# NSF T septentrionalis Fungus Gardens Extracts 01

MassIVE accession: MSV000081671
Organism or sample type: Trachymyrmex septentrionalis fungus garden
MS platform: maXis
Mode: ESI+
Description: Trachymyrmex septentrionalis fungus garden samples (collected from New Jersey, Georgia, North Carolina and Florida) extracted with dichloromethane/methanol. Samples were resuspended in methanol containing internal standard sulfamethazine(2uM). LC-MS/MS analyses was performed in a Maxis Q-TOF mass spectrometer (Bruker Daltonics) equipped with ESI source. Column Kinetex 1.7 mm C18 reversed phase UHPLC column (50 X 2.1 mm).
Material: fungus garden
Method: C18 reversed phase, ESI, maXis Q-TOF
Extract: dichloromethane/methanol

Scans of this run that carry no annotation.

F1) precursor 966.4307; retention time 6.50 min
{388.1661, 114 | 467.2978, 107 | 469.2564, 121 | 641.2307, 119 | 789.1158, 135 | 793.0031, 108 | 846.3846, 140 | 906.4545, 135 | 963.5866, 106 | 966.4304, 1000}

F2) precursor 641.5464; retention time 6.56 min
{349.2851, 253 | 385.3054, 600 | 403.3235, 245 | 561.2169, 432 | 562.2130, 248 | 589.2021, 281 | 621.2350, 1000 | 622.2399, 277 | 639.2695, 727 | 641.5418, 329}

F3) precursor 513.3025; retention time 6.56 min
{223.1178, 120 | 231.0457, 123 | 285.1505, 123 | 365.2598, 173 | 366.2752, 165 | 379.2356, 113 | 391.1772, 117 | 439.3767, 105 | 481.3153, 103 | 513.3038, 1000}

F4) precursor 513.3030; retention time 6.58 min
{177.0852, 85 | 216.9660, 60 | 231.0464, 110 | 261.1865, 65 | 263.1662, 60 | 365.2631, 143 | 395.2747, 79 | 495.3289, 78 | 511.3371, 139 | 513.3054, 1000}

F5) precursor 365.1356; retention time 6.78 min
{196.1151, 177 | 215.1464, 129 | 241.1227, 142 | 254.1075, 215 | 299.1505, 206 | 327.1824, 126 | 328.1490, 131 | 333.2850, 158 | 335.1518, 195 | 365.1333, 1000}

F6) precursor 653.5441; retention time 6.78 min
{266.2102, 177 | 284.2211, 137 | 365.1346, 101 | 422.2613, 99 | 509.2136, 203 | 519.2064, 138 | 568.2307, 1000 | 569.2401, 270 | 583.2600, 181 | 653.5527, 117}

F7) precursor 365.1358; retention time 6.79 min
{194.9049, 98 | 220.1480, 84 | 225.0784, 89 | 231.0823, 93 | 233.1816, 107 | 236.1323, 152 | 237.1143, 133 | 243.0977, 148 | 252.1799, 78 | 365.1353, 1000}

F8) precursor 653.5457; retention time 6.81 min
{340.2502, 220 | 365.1346, 216 | 371.2877, 235 | 375.2836, 224 | 403.3112, 180 | 551.2160, 192 | 568.2283, 1000 | 569.2352, 370 | 637.2700, 230 | 653.5461, 272}

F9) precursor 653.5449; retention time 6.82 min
{349.2870, 339 | 351.3002, 327 | 357.2748, 448 | 371.2846, 317 | 389.2970, 293 | 568.2219, 835 | 569.2316, 264 | 636.5222, 348 | 637.2778, 303 | 653.5397, 1000}

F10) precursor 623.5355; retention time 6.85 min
{247.2465, 328 | 369.3095, 528 | 370.3213, 299 | 377.3133, 293 | 403.3169, 287 | 413.9719, 253 | 564.2278, 212 | 570.2285, 210 | 621.2306, 248 | 622.0329, 1000}

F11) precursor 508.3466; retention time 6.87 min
{184.0724, 300 | 201.1589, 215 | 209.1855, 188 | 233.1882, 238 | 247.2426, 968 | 265.2525, 1000 | 297.2785, 295 | 299.9890, 150 | 313.0280, 150 | 319.0369, 165}

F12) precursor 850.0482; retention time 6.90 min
{343.2132, 91 | 377.2224, 104 | 448.2986, 100 | 519.0698, 93 | 543.7189, 92 | 595.1949, 91 | 745.4645, 116 | 808.0042, 1000 | 808.9932, 202 | 847.4276, 88}

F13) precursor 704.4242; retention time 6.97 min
{337.0742, 103 | 339.3060, 98 | 350.1534, 102 | 365.1227, 102 | 366.2552, 119 | 449.7528, 105 | 479.2579, 98 | 496.2693, 117 | 591.3282, 121 | 704.4182, 1000}

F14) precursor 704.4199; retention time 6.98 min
{184.0717, 77 | 185.1000, 81 | 237.1104, 80 | 260.1579, 104 | 303.1938, 75 | 324.6542, 79 | 520.1760, 91 | 591.3260, 87 | 605.3845, 79 | 704.4227, 1000}

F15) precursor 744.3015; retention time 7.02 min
{460.2286, 379 | 492.2472, 311 | 520.2459, 1000 | 521.2505, 369 | 531.2370, 192 | 559.2299, 177 | 591.2572, 650 | 592.2642, 486 | 593.2648, 187 | 744.3052, 291}

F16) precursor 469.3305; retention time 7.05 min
{187.0771, 151 | 217.1514, 167 | 223.1486, 195 | 245.1919, 232 | 272.1541, 165 | 381.9880, 159 | 423.3193, 594 | 424.3316, 164 | 449.3016, 151 | 469.3249, 1000}

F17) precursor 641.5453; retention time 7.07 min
{339.2992, 315 | 349.2860, 762 | 367.2963, 324 | 368.2804, 577 | 371.3262, 291 | 385.3050, 1000 | 386.3077, 292 | 403.3205, 519 | 404.3264, 333 | 641.5496, 560}

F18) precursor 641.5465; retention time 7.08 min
{340.2908, 167 | 349.2848, 515 | 367.2939, 205 | 368.2784, 302 | 369.2809, 171 | 371.3236, 235 | 385.3077, 1000 | 386.2980, 204 | 403.3190, 377 | 641.5449, 416}

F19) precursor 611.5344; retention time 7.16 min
{355.3021, 168 | 517.2250, 194 | 535.2281, 232 | 539.2720, 211 | 549.2493, 621 | 550.2509, 164 | 552.2399, 267 | 567.2622, 1000 | 568.2619, 611 | 569.2650, 287}

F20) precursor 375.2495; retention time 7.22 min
{174.1015, 107 | 205.0868, 100 | 249.1083, 192 | 249.9063, 109 | 307.9492, 132 | 310.0714, 184 | 315.1168, 93 | 341.1952, 96 | 368.3520, 130 | 375.2504, 1000}

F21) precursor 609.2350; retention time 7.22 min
{477.1919, 96 | 504.2121, 164 | 536.2084, 72 | 538.2529, 108 | 549.2143, 1000 | 550.2214, 436 | 551.2274, 189 | 567.2553, 74 | 591.2280, 103 | 609.2365, 627}

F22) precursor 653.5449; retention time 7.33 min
{311.2740, 341 | 349.2756, 632 | 357.2776, 625 | 367.2924, 380 | 369.3112, 620 | 371.2917, 506 | 385.3090, 568 | 575.2382, 1000 | 576.2281, 343 | 595.1591, 511}

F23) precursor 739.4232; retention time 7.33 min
{184.0739, 160 | 263.0401, 142 | 264.1481, 144 | 366.1291, 141 | 494.3206, 127 | 728.2767, 134 | 736.3527, 179 | 737.3749, 131 | 737.5175, 176 | 739.4218, 1000}

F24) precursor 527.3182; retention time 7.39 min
{171.1175, 49 | 221.1357, 51 | 231.0502, 135 | 335.1799, 28 | 379.2792, 120 | 380.2862, 31 | 410.2976, 41 | 466.7554, 36 | 495.3391, 41 | 527.3197, 1000}

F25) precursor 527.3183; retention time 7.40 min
{231.0442, 121 | 248.1617, 27 | 321.2109, 32 | 356.2217, 30 | 379.2809, 114 | 380.2829, 54 | 495.3479, 26 | 525.3497, 38 | 525.4073, 26 | 527.3180, 1000}

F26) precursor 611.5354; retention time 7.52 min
{237.2231, 129 | 333.2901, 116 | 351.3008, 143 | 352.2891, 165 | 476.2169, 104 | 549.2525, 93 | 591.2563, 99 | 609.2708, 1000 | 609.3384, 876 | 609.4108, 92}

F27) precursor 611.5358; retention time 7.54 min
{337.2873, 211 | 351.2990, 383 | 352.2863, 239 | 369.3088, 406 | 504.2143, 169 | 507.1960, 207 | 591.2584, 554 | 592.2645, 170 | 609.2706, 648 | 609.3372, 1000}

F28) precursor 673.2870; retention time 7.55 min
{570.2765, 310 | 584.2635, 343 | 586.2790, 860 | 587.2812, 365 | 595.2911, 281 | 609.2385, 341 | 613.2648, 771 | 614.2787, 406 | 635.4279, 357 | 673.2847, 1000}

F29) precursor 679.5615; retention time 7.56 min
{184.0753, 1000 | 367.2974, 483 | 384.2749, 398 | 385.2974, 427 | 397.3488, 322 | 403.3100, 320 | 411.3468, 398 | 417.3277, 318 | 535.4880, 529 | 536.4803, 481}

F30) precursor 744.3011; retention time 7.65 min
{460.2263, 157 | 492.2522, 198 | 520.2487, 334 | 531.2419, 287 | 532.2443, 105 | 559.2362, 152 | 560.2396, 114 | 591.2600, 1000 | 592.2642, 542 | 744.3098, 112}

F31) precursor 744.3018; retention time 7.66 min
{460.2234, 243 | 492.2514, 194 | 520.2488, 490 | 521.2477, 134 | 531.2444, 335 | 532.2425, 151 | 559.2353, 254 | 591.2593, 1000 | 592.2630, 536 | 593.2639, 187}

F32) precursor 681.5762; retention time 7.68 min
{347.2680, 409 | 348.3303, 434 | 383.2919, 728 | 385.3038, 358 | 399.3184, 464 | 403.3141, 454 | 411.3619, 498 | 679.4611, 457 | 679.5602, 546 | 681.5734, 1000}

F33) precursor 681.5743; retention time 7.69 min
{365.2908, 376 | 383.2914, 543 | 386.3125, 457 | 399.3238, 501 | 401.2981, 439 | 403.3140, 465 | 412.3661, 373 | 417.3307, 1000 | 679.5607, 583 | 681.5685, 577}

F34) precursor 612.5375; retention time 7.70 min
{352.2862, 199 | 353.2852, 89 | 357.3045, 141 | 369.3099, 105 | 549.2484, 222 | 550.2538, 226 | 581.2653, 111 | 609.2700, 1000 | 609.3453, 96 | 610.2705, 955}

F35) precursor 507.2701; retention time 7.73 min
{179.1389, 120 | 217.0510, 114 | 237.1640, 80 | 259.1668, 85 | 335.1909, 103 | 345.7285, 89 | 357.2666, 94 | 359.1911, 80 | 505.3353, 80 | 507.2744, 1000}

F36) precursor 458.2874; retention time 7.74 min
{181.1297, 132 | 189.1653, 206 | 193.0811, 119 | 197.0742, 122 | 207.2024, 126 | 257.2316, 131 | 273.1778, 125 | 306.1377, 113 | 317.1779, 154 | 458.2928, 1000}

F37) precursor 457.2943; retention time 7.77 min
{175.0387, 95 | 184.1209, 112 | 236.1680, 78 | 239.1473, 117 | 254.1536, 99 | 295.2441, 97 | 360.1980, 79 | 397.1254, 78 | 421.8354, 76 | 457.2882, 1000}

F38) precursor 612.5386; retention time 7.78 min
{351.2973, 502 | 352.2854, 433 | 387.3134, 246 | 531.2273, 301 | 532.2430, 205 | 549.2399, 675 | 550.2448, 399 | 591.2579, 240 | 609.2673, 916 | 610.2672, 1000}

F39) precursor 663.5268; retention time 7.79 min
{339.3028, 136 | 349.2832, 368 | 350.2691, 124 | 367.2974, 326 | 368.2816, 261 | 385.3060, 1000 | 386.2866, 172 | 397.3433, 159 | 403.3140, 625 | 663.5323, 118}

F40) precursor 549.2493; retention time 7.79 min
{421.2337, 64 | 433.2011, 73 | 449.2346, 57 | 493.2622, 77 | 521.2510, 519 | 522.2540, 210 | 531.2347, 48 | 533.2600, 48 | 534.3948, 50 | 549.2495, 1000}

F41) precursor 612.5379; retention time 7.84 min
{237.2267, 338 | 254.2469, 329 | 337.2840, 325 | 351.2997, 1000 | 369.3090, 606 | 387.3234, 316 | 549.2380, 434 | 550.2392, 340 | 609.2657, 353 | 610.2632, 358}

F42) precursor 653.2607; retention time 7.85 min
{479.2048, 119 | 494.2324, 232 | 517.2155, 107 | 551.2310, 130 | 579.2245, 1000 | 580.2278, 369 | 594.2435, 185 | 621.2339, 281 | 622.2328, 108 | 653.2558, 310}

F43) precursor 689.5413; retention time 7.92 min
{239.2310, 172 | 549.4850, 444 | 550.4930, 405 | 553.2488, 122 | 575.4578, 280 | 600.2880, 125 | 601.3148, 116 | 671.5239, 126 | 672.5281, 151 | 689.5470, 1000}

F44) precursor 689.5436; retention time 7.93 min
{237.2195, 58 | 549.4905, 744 | 550.4915, 349 | 551.4927, 115 | 564.2220, 76 | 564.5143, 59 | 575.4563, 204 | 576.4620, 124 | 672.5187, 130 | 689.5445, 1000}

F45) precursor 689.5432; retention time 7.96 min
{237.2257, 104 | 280.2614, 86 | 411.3223, 95 | 549.4848, 811 | 550.4919, 322 | 575.4558, 267 | 575.5129, 105 | 594.2049, 84 | 672.5262, 120 | 689.5404, 1000}

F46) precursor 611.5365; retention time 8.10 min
{333.2852, 430 | 351.2977, 1000 | 352.2853, 633 | 369.3201, 459 | 559.2287, 536 | 591.2675, 404 | 593.2649, 478 | 608.2532, 598 | 609.2615, 765 | 609.3329, 531}

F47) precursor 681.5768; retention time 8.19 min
{349.2856, 471 | 367.2930, 267 | 383.2910, 311 | 385.3046, 1000 | 401.3037, 311 | 403.3172, 414 | 417.3310, 267 | 645.5521, 335 | 679.4395, 498 | 681.5708, 975}

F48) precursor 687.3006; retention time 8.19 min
{549.4909, 1000 | 550.4929, 210 | 575.4633, 249 | 593.2064, 161 | 600.2889, 135 | 627.2723, 197 | 635.2144, 103 | 671.5369, 101 | 685.4378, 103 | 687.3021, 215}

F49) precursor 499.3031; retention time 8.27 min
{166.0838, 134 | 181.1226, 757 | 197.0817, 184 | 208.1349, 144 | 236.1257, 383 | 288.1199, 124 | 390.1900, 107 | 451.4406, 146 | 497.3109, 139 | 499.2994, 1000}

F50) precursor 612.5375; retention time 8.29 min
{351.3023, 363 | 369.3042, 389 | 504.2470, 331 | 531.2397, 430 | 539.2419, 346 | 567.2949, 1000 | 568.3012, 434 | 591.2599, 590 | 609.2740, 650 | 610.2726, 523}

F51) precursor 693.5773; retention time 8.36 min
{375.2994, 277 | 376.2889, 219 | 393.3084, 177 | 411.3200, 895 | 412.3192, 224 | 429.3348, 417 | 549.4854, 1000 | 550.4881, 449 | 551.4924, 180 | 693.5712, 436}

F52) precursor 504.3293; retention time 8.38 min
{190.1161, 237 | 209.1146, 166 | 216.1031, 229 | 236.1328, 160 | 255.1425, 155 | 332.1860, 469 | 392.2014, 405 | 444.3128, 255 | 445.3078, 247 | 504.3249, 1000}

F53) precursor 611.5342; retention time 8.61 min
{298.0374, 201 | 369.3215, 476 | 531.2483, 224 | 550.2623, 495 | 551.2588, 213 | 577.2328, 215 | 609.2657, 1000 | 609.3394, 524 | 609.4103, 401 | 609.4573, 239}

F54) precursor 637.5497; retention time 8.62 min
{337.2843, 416 | 369.3111, 368 | 383.3220, 309 | 491.2037, 851 | 503.2411, 281 | 533.2547, 285 | 550.2539, 1000 | 551.2567, 605 | 565.2535, 521 | 578.2423, 364}

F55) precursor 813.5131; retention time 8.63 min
{184.0743, 50 | 336.2682, 23 | 519.2886, 108 | 520.2912, 24 | 535.2866, 31 | 593.2690, 17 | 705.5059, 23 | 811.4861, 17 | 811.5242, 14 | 813.5112, 1000}

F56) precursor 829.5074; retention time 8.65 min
{519.2886, 406 | 701.4312, 334 | 703.4034, 731 | 704.3943, 326 | 743.4369, 712 | 744.4360, 568 | 783.4689, 1000 | 784.4639, 530 | 811.5030, 850 | 829.5101, 730}

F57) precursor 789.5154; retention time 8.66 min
{184.0732, 1000 | 275.2007, 280 | 281.1584, 186 | 331.2247, 200 | 335.2576, 670 | 529.3890, 274 | 569.4221, 219 | 610.4587, 242 | 618.3759, 228 | 787.5312, 428}

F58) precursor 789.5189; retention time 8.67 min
{184.0753, 1000 | 186.0804, 151 | 229.1441, 197 | 262.2273, 133 | 269.1797, 125 | 335.2563, 309 | 354.2605, 120 | 529.3913, 237 | 729.4731, 125 | 787.5491, 129}

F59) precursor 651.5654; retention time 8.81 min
{237.2213, 225 | 333.2934, 253 | 351.3005, 1000 | 352.2890, 605 | 353.2890, 131 | 369.3089, 864 | 371.3240, 160 | 387.3172, 237 | 649.3024, 186 | 651.5675, 251}

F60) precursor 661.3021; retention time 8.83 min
{459.2219, 210 | 473.2351, 422 | 487.2519, 275 | 515.2426, 611 | 523.4756, 213 | 575.2635, 1000 | 576.2685, 360 | 659.4417, 303 | 659.5164, 307 | 661.3102, 462}

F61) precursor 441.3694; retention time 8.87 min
{184.0753, 537 | 190.1682, 1000 | 201.1622, 537 | 218.1634, 547 | 251.1858, 489 | 301.2596, 511 | 327.2340, 463 | 360.2394, 537 | 382.2117, 431 | 423.3748, 511}

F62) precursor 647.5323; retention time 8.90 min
{333.2882, 191 | 351.3033, 301 | 352.2852, 488 | 369.3124, 372 | 391.2975, 306 | 568.4127, 246 | 590.4004, 366 | 645.2798, 232 | 645.4584, 181 | 647.5271, 1000}

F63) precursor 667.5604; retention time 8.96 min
{349.2812, 474 | 350.2804, 212 | 367.2959, 438 | 368.2818, 299 | 371.2928, 253 | 383.3274, 205 | 385.3052, 1000 | 386.3051, 370 | 403.3175, 517 | 667.5691, 502}

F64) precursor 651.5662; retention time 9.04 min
{237.2224, 186 | 333.2892, 317 | 351.2991, 1000 | 352.2856, 561 | 369.3117, 789 | 370.3111, 256 | 387.3219, 196 | 397.3401, 267 | 566.2882, 625 | 651.5608, 246}

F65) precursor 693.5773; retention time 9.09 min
{375.3010, 176 | 393.3094, 184 | 394.2992, 177 | 397.3458, 167 | 411.3212, 913 | 412.3203, 204 | 429.3331, 320 | 549.4870, 1000 | 550.4921, 631 | 693.5780, 433}

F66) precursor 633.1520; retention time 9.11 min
{285.0116, 198 | 287.0044, 177 | 293.1703, 286 | 299.0618, 298 | 355.0720, 192 | 358.0672, 171 | 545.2517, 406 | 605.2706, 214 | 630.2750, 488 | 633.1491, 1000}

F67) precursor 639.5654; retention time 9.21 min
{235.1320, 298 | 244.1359, 332 | 262.1457, 315 | 280.1559, 1000 | 298.1660, 806 | 383.3273, 831 | 401.3345, 421 | 477.3203, 495 | 622.2774, 373 | 637.2975, 386}

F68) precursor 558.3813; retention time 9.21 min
{190.1278, 232 | 197.0795, 334 | 208.1333, 464 | 236.1264, 540 | 254.1395, 353 | 267.0908, 157 | 446.2509, 630 | 448.2669, 500 | 500.3679, 411 | 558.3757, 1000}

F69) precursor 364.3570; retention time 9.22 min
{181.1609, 110 | 191.1806, 187 | 247.2439, 309 | 264.2627, 115 | 265.2538, 171 | 282.2776, 196 | 283.2797, 77 | 284.2816, 82 | 295.8361, 98 | 364.3594, 1000}

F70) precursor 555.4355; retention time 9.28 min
{190.1227, 232 | 208.1333, 144 | 209.1191, 121 | 218.1171, 94 | 236.1276, 1000 | 237.1339, 184 | 252.1225, 64 | 254.1394, 547 | 303.1538, 64 | 391.2820, 116}

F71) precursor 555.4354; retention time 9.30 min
{190.1228, 267 | 208.1323, 141 | 218.1204, 89 | 234.1121, 153 | 236.1281, 1000 | 237.1312, 271 | 252.1268, 115 | 254.1386, 399 | 391.2808, 613 | 392.2870, 151}

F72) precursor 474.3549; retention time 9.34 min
{187.0772, 73 | 197.0834, 91 | 231.1254, 95 | 249.0677, 82 | 305.1265, 350 | 360.2156, 129 | 361.1899, 636 | 362.1896, 208 | 362.2214, 204 | 474.3528, 1000}

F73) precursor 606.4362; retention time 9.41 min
{217.1219, 348 | 235.1333, 376 | 258.1484, 574 | 276.1593, 1000 | 322.1633, 451 | 336.1797, 595 | 364.1737, 238 | 434.2874, 530 | 547.2739, 411 | 606.4277, 638}

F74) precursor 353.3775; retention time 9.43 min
{202.2082, 100 | 208.0800, 100 | 213.1608, 107 | 270.2800, 1000 | 279.0885, 111 | 279.1727, 106 | 285.1289, 171 | 295.1696, 99 | 310.3496, 99 | 319.0698, 92}

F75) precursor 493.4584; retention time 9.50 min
{219.8867, 169 | 269.0843, 133 | 358.1779, 106 | 379.2079, 119 | 381.2184, 119 | 449.2913, 163 | 460.3924, 101 | 475.2452, 134 | 491.3329, 290 | 493.4541, 1000}

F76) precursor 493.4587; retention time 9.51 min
{195.0679, 212 | 203.1773, 137 | 215.1739, 166 | 241.1581, 172 | 254.0430, 118 | 254.2485, 124 | 327.1779, 113 | 380.2250, 115 | 445.4308, 111 | 493.4536, 1000}

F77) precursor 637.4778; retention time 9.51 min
{223.1437, 752 | 269.1490, 607 | 353.2025, 568 | 381.2748, 1000 | 423.2822, 698 | 465.3325, 478 | 466.3340, 307 | 553.4157, 484 | 577.4526, 286 | 637.4810, 319}

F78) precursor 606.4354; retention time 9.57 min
{217.1216, 55 | 276.1597, 367 | 277.1618, 99 | 304.1549, 173 | 322.1644, 1000 | 323.1673, 162 | 388.2856, 58 | 434.2908, 224 | 435.2897, 82 | 546.4126, 59}

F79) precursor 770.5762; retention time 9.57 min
{184.0729, 1000 | 185.0762, 124 | 198.1160, 81 | 203.1747, 109 | 278.2473, 208 | 290.2477, 163 | 308.2528, 121 | 572.4957, 83 | 590.5151, 102 | 767.5916, 93}

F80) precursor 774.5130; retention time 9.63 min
{184.0720, 310 | 295.1189, 49 | 306.1642, 54 | 334.1658, 133 | 335.1700, 46 | 602.3782, 40 | 714.4897, 139 | 715.4977, 120 | 772.5034, 149 | 774.5103, 1000}

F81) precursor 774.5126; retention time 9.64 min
{184.0746, 273 | 295.1153, 64 | 334.1672, 107 | 335.1663, 86 | 352.1858, 42 | 602.3600, 49 | 714.4876, 224 | 715.4948, 73 | 772.4979, 82 | 774.5141, 1000}

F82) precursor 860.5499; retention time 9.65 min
{283.1998, 29 | 314.1756, 32 | 324.1615, 34 | 378.1948, 59 | 798.5302, 29 | 799.5178, 34 | 800.5289, 167 | 801.5294, 83 | 858.5315, 103 | 860.5500, 1000}

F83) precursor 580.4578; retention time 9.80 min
{190.1225, 493 | 192.1382, 668 | 218.1149, 363 | 220.0933, 341 | 236.1250, 424 | 262.1076, 552 | 264.1232, 1000 | 265.1276, 392 | 282.1327, 285 | 296.2934, 294}

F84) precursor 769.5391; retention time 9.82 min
{184.0740, 744 | 286.1467, 226 | 317.2243, 251 | 332.1433, 229 | 334.1669, 471 | 335.2204, 214 | 388.2488, 229 | 421.2641, 271 | 477.3137, 319 | 769.5316, 1000}

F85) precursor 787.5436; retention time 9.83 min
{184.0738, 1000 | 184.1031, 80 | 308.2290, 78 | 324.1625, 78 | 705.5389, 202 | 727.5248, 447 | 728.5239, 236 | 729.5255, 92 | 785.5255, 101 | 787.5413, 1000}

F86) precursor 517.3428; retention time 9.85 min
{181.0448, 81 | 251.0459, 476 | 307.1080, 786 | 308.1106, 272 | 351.3127, 81 | 363.1713, 1000 | 364.1757, 316 | 407.2428, 198 | 419.2352, 102 | 515.3578, 167}

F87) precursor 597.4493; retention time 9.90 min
{190.1262, 62 | 192.1346, 56 | 262.1031, 64 | 264.1218, 219 | 282.1337, 62 | 443.3563, 60 | 487.3766, 93 | 594.5862, 46 | 595.5958, 49 | 597.4478, 1000}

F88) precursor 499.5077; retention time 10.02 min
{221.1533, 561 | 230.1212, 593 | 243.1410, 775 | 245.1469, 1000 | 291.2952, 533 | 389.1178, 555 | 390.2706, 742 | 445.4873, 758 | 496.3889, 549 | 497.3748, 917}

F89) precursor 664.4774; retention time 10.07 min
{219.1722, 106 | 278.1372, 124 | 380.2079, 257 | 383.3296, 99 | 436.2748, 137 | 440.2272, 279 | 492.3307, 128 | 552.3533, 981 | 553.3585, 264 | 664.4777, 1000}

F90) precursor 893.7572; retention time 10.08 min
{283.2617, 260 | 284.2649, 91 | 309.2804, 328 | 310.2794, 62 | 406.1799, 57 | 429.3726, 1000 | 430.3765, 231 | 431.3821, 71 | 462.2509, 38 | 539.2527, 70}

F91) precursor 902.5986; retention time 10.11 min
{309.1303, 97 | 388.1746, 125 | 406.1817, 120 | 533.2579, 112 | 593.2717, 134 | 842.5719, 104 | 843.5845, 101 | 885.5510, 131 | 900.5788, 137 | 902.5975, 1000}

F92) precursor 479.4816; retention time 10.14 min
{183.1135, 111 | 187.0070, 102 | 195.0665, 251 | 199.0772, 104 | 393.1911, 80 | 396.4211, 1000 | 397.4250, 241 | 444.4707, 80 | 452.2947, 88 | 476.4375, 97}

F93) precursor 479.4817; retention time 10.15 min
{222.1228, 126 | 226.2217, 112 | 241.1883, 109 | 243.0744, 108 | 303.1444, 134 | 396.4167, 1000 | 397.4332, 270 | 444.4701, 193 | 460.3806, 107 | 462.4621, 201}

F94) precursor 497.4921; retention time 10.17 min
{180.1145, 128 | 225.2251, 110 | 235.1731, 121 | 280.2127, 139 | 332.3578, 145 | 345.3595, 129 | 373.3739, 112 | 375.3651, 125 | 443.4572, 1000 | 461.4682, 496}

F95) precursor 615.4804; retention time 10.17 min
{177.0877, 1000 | 178.0941, 140 | 193.1221, 890 | 197.0770, 145 | 223.0582, 201 | 241.0721, 252 | 309.2022, 265 | 337.2314, 545 | 338.2338, 150 | 469.3463, 459}

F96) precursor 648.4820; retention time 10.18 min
{190.1231, 354 | 286.1441, 862 | 304.1542, 522 | 322.1650, 252 | 351.2999, 815 | 352.2883, 297 | 369.3107, 1000 | 378.2301, 675 | 397.3437, 286 | 406.2263, 325}

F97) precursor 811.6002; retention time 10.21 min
{295.1184, 171 | 316.1490, 202 | 320.1476, 762 | 321.1518, 252 | 334.1676, 207 | 360.1405, 228 | 362.1602, 1000 | 363.1618, 396 | 380.1689, 617 | 381.1738, 190}

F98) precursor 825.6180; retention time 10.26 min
{260.1620, 59 | 288.1561, 70 | 306.1707, 82 | 332.1451, 87 | 334.1654, 1000 | 335.1680, 151 | 350.1595, 60 | 352.1752, 149 | 823.6036, 49 | 825.6249, 70}

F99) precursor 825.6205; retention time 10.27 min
{283.1159, 85 | 307.1731, 63 | 332.1498, 119 | 333.1481, 87 | 334.1664, 1000 | 335.1678, 282 | 352.1741, 255 | 394.1854, 115 | 822.5311, 80 | 823.5908, 66}

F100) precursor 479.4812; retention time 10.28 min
{187.1050, 452 | 211.0995, 492 | 225.1136, 412 | 227.1422, 437 | 256.2635, 1000 | 281.0384, 533 | 320.2997, 422 | 396.4075, 492 | 397.4261, 447 | 462.3737, 719}
